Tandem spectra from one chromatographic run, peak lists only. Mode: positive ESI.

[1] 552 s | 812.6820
810.1154   100; 809.6146   84; 810.6170   50; 173.1526   19;
811.1138   16; 231.1942   11; 809.6844   8; 115.1116   7;
801.5930   7; 233.1750   7; 365.1318   6; 175.1318   5;
117.0898   5

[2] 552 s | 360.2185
163.0752   100; 105.0328   39; 164.0779   10; 106.0355   5

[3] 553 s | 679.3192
365.1350   100; 337.1057   64; 366.1373   25; 338.1055   15;
283.2633   5

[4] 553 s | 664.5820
655.9897   100; 173.1518   68; 269.7161   50; 661.8338   49;
661.6144   48; 233.1767   47; 659.4642   45; 662.4851   45;
656.4909   44; 115.1080   43; 232.1992   42; 269.2472   36;
429.2810   36; 365.1409   35; 662.5522   34; 108.0808   33;
309.2401   33; 661.4921   33; 351.1191   32; 366.1466   32;
321.2051   31; 349.2623   31; 398.1515   31; 657.0024   31;
662.1676   31; 391.7506   30; 658.4613   30; 213.1595   28

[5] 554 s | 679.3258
365.1345   100; 337.1045   36; 366.1365   23; 338.1069   11

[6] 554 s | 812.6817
810.1170   100; 809.6125   80; 810.6190   57; 173.1529   21;
811.1100   17; 231.1903   15; 115.1117   12; 801.5995   7;
117.0906   7; 801.0937   6; 233.1741   6; 809.5155   6;
214.1504   5; 802.1165   5; 234.1682   4; 808.6804   4

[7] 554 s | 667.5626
665.0139   100; 664.5084   88; 665.5088   54; 666.0140   19;
231.1938   17; 655.9985   17; 173.1522   16; 115.1114   13;
353.0724   12; 656.4962   11; 117.0911   11; 445.3136   10;
233.1715   8; 337.1084   8; 371.2433   8; 659.4720   8;
269.7455   7; 347.2751   7; 413.9678   7; 658.9783   7;
224.1717   6; 250.1995   6; 473.8650   6; 474.3671   6;
665.4468   6; 175.1626   6; 163.0797   6; 225.8747   6

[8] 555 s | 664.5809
656.4971   100; 655.9929   94; 173.1525   78; 117.0912   71;
231.1947   48; 115.1110   42; 657.0007   39; 298.7424   36;
175.1297   33; 657.4947   32; 299.2431   31; 233.1736   29;
325.2024   27; 327.7541   27; 658.4763   27; 658.9730   27;
118.0981   26; 661.8277   26; 662.1721   25; 289.2404   23;
337.1089   23; 371.2473   23; 407.2967   23; 365.1323   20;
662.5377   20; 659.4896   19

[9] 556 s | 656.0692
338.1081   100; 298.7392   59; 337.1027   50; 173.1529   47;
231.1956   40; 243.1752   38; 411.3582   34; 233.1757   32;
339.1103   31; 394.8069   29; 269.7168   28; 309.2792   28;
299.2387   28; 412.3571   27; 654.5206   26; 301.2099   25;
241.1999   24; 307.7402   24; 501.8847   24; 653.9882   24;
115.1119   22; 365.1437   20; 463.3602   20; 653.4841   19;
117.0909   19; 121.1029   19; 232.1995   19; 347.2811   18

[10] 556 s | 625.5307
623.4763   100; 619.4510   85; 619.7856   77; 617.8029   68;
214.1547   53; 623.1421   52; 327.7510   47; 623.8136   45;
117.0885   39; 173.1535   38; 231.2003   35; 233.1720   35;
617.4538   35; 243.1740   29; 618.4835   29; 619.1168   29;
621.7794   29; 273.1986   28; 269.7177   25; 290.2186   23;
487.3275   23; 330.7292   22; 115.1089   21; 618.1348   21;
417.7870   20; 356.7864   19; 428.2992   19

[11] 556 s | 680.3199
365.1362   100; 337.1055   47; 366.1382   16; 338.1060   11

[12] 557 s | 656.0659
173.1532   100; 338.1077   71; 231.1939   61; 337.1095   51;
269.7153   45; 272.1931   41; 117.0897   39; 175.1317   34;
115.1116   30; 308.2426   30; 233.1757   27; 327.7602   25;
298.7442   24; 339.1070   23; 115.0762   20; 283.2595   20;
289.2353   19; 291.2359   18; 424.3418   18; 243.1753   17;
356.7849   17; 270.2208   17; 386.2994   17; 336.7672   16;
501.8894   16; 301.2184   16; 347.2752   16; 411.3601   16

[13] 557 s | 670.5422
667.4897   100; 666.9859   71; 667.9901   50; 668.4909   22;
668.9949   11; 173.1538   7; 658.9781   6; 658.4710   5

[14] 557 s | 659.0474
173.1528   100; 656.4977   87; 655.9995   85; 656.9998   64;
115.1119   56; 657.4980   28; 231.1970   27; 243.1756   25;
272.6968   25; 289.2336   23; 233.1743   22; 269.7171   22;
327.7660   19; 330.2392   19; 272.1938   18; 270.2213   16;
298.7369   15; 414.8186   15; 385.8085   15; 117.0892   14;
234.1807   14; 301.2287   14; 175.1323   13; 241.2030   13;
299.2408   13; 283.2649   13; 337.1029   13; 655.5034   12

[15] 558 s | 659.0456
655.9972   100; 656.4975   86; 173.1531   81; 115.1113   79;
231.1950   51; 657.0002   50; 243.1750   35; 298.7363   34;
117.0908   33; 269.7186   31; 233.1753   30; 657.4996   30;
272.1933   25; 301.2149   25; 175.1325   17; 347.2784   17;
356.7824   16; 249.2024   15; 328.2672   15; 337.1100   15;
234.1794   14; 309.2773   14; 311.2198   14; 289.2363   14;
174.1545   13; 330.7364   12; 429.2819   12; 328.7608   12

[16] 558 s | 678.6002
365.1364   100; 337.1046   46; 366.1400   22; 338.1076   12;
367.1384   7; 674.9745   5; 675.9717   4

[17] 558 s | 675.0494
365.1357   100; 337.1046   52; 671.4753   9; 173.1540   7;
670.9734   6; 283.2623   6; 338.1083   6; 366.1387   5

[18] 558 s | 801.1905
173.1551   100; 797.6236   75; 298.7365   72; 231.1943   59;
405.3164   52; 309.2764   49; 115.1109   43; 787.6176   43;
394.8073   38; 686.0240   37; 270.2202   35; 232.1931   33;
446.3074   32; 455.3284   32; 232.2241   31; 328.2637   31;
356.7818   31; 669.9473   31; 735.0654   31; 799.6110   31;
269.7201   30; 301.2086   30; 423.8202   30; 487.3120   30;
589.8917   30; 272.1877   28; 336.7662   28; 415.3167   28

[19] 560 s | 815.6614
812.5930   100; 813.0971   97; 812.0923   95; 813.5981   37;
173.1530   16; 814.0953   12; 115.1121   10; 499.3377   9;
231.1947   7; 429.2737   7; 811.6288   7; 813.6950   5;
272.1874   5; 311.2149   4; 811.1095   4

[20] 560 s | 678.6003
365.1364   100; 337.1043   45; 366.1392   23; 338.1078   12;
675.4768   8; 675.9784   7; 674.9716   4

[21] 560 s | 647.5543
337.1046   100; 173.1522   20; 338.1063   12; 231.1995   11;
233.1740   9; 231.1615   6; 291.2166   5

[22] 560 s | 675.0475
365.1366   100; 337.1047   53; 671.4712   19; 670.9672   13;
173.1514   12; 366.1425   11; 283.2602   9; 666.4537   9;
670.5147   7; 671.9852   6; 666.9581   6; 305.2467   4;
672.4808   4; 338.1056   4

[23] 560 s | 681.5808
365.1359   100; 337.1046   61; 366.1390   37; 678.5271   21;
679.0297   21; 338.1056   12; 679.5273   7; 678.4591   5;
677.9567   5; 367.1397   5; 680.0325   4

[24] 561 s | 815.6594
812.5948   100; 813.0958   80; 812.0919   69; 813.5962   39;
173.1534   10; 115.1123   7; 814.0991   7; 811.6141   6;
231.1971   6; 387.2683   6; 499.3441   4

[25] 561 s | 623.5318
617.4706   100; 173.1514   92; 619.1189   92; 619.7932   88;
617.8240   63; 619.4433   58; 620.7699   58; 117.0902   53;
231.1877   53; 115.1063   47; 298.7394   47; 338.1061   44;
489.3763   44; 621.4421   44; 283.2647   43; 291.2084   43;
115.0713   42; 621.1131   42; 505.3469   40; 233.1785   39;
564.8782   39; 272.1946   36; 620.4771   34; 414.8264   33;
427.2979   33; 393.3465   32

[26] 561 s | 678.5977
365.1362   100; 337.1045   54; 366.1381   24; 338.1084   10;
675.4768   8; 675.9801   8

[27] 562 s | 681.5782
365.1361   100; 337.1046   48; 366.1392   31; 678.5237   17;
679.0267   13; 679.5312   10; 338.1080   8; 367.1393   4

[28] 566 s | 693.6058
173.1528   100; 353.0789   77; 115.1089   75; 381.1075   70;
379.9202   62; 117.0892   54; 685.0217   54; 233.1736   48;
175.1363   46; 255.2260   46; 691.4705   46; 132.1019   42;
691.5765   39; 290.7163   38; 383.1178   38; 191.1331   35;
214.1533   35; 355.2812   35; 427.3094   35; 496.3938   35;
687.4984   35; 688.0172   35; 330.2191   34; 353.2418   34;
356.7968   34; 466.7164   34; 213.0927   32; 287.0936   32

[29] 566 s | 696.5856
694.0291   100; 693.5287   83; 694.5345   45; 695.0213   25;
173.1494   20; 115.1127   20; 685.5107   17; 685.0176   17;
233.1697   12; 382.1106   12; 174.1596   12; 309.2798   11;
693.1646   9; 353.0794   9; 203.1663   8; 694.4458   8;
354.0868   8; 445.3155   8; 576.9626   8; 693.2064   8;
117.0897   8; 147.1194   8; 231.2036   8; 243.9444   8;
257.2333   8; 291.2148   8; 369.2555   8; 429.2826   8

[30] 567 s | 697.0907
693.5288   100; 694.0311   90; 694.5367   84; 695.0383   43;
173.1505   23; 685.5199   21; 117.0906   16; 695.5352   15;
115.1095   15; 365.1370   15; 369.2642   14; 382.1066   11;
686.0135   10; 337.0972   9; 693.9645   9; 695.5884   8;
174.1557   8; 291.2113   7; 383.1078   7; 299.2485   7;
687.9836   7; 137.1048   7; 371.2370   7; 388.7929   7;
214.1503   6; 301.2218   6; 429.2779   6; 692.9520   6

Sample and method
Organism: Homo sapiens
Mass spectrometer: maXis
Study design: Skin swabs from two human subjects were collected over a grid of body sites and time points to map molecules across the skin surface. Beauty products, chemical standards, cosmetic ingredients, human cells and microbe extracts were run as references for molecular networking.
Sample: material: skin swab
Title: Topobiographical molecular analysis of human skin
